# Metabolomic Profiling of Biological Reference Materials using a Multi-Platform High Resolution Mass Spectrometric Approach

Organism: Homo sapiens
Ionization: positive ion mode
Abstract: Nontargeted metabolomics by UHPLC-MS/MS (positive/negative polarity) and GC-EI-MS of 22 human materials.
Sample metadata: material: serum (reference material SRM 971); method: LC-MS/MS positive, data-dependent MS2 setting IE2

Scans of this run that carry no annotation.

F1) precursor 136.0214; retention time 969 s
136.022 100
96.068 2
95.060 2
109.076 2
128.839 2
86.087 1
74.935 1
83.996 1

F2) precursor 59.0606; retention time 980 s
59.061 100
51.095 4

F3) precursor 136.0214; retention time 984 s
136.021 100
83.952 2

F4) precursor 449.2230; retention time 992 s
411.250 100
449.226 17
413.255 14
299.124 8
301.141 5
184.073 3
171.005 2

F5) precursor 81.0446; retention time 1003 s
54.034 100
81.045 64
79.054 14
53.039 6

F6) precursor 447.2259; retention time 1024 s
411.250 100
301.141 29
447.226 22
149.023 11
299.124 7
184.073 6
171.005 6
189.016 5
236.936 3
246.976 2

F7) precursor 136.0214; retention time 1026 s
136.021 100
95.060 5
109.076 4
68.050 2
109.010 2
97.074 1
102.140 1
54.034 1

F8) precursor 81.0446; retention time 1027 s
54.034 100
81.045 44
79.054 2

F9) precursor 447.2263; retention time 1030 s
411.250 100
301.141 36
447.225 15
184.073 8
189.016 8
171.005 6
299.127 4
69.070 3
177.956 2
347.754 2

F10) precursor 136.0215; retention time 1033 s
136.021 100
92.080 2
81.967 1

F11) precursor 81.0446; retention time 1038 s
54.034 100
81.045 44
79.054 3

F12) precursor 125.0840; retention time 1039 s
116.972 100
84.044 50
98.984 25
115.964 22
57.935 22
74.938 9
102.956 9
108.999 8
51.894 7
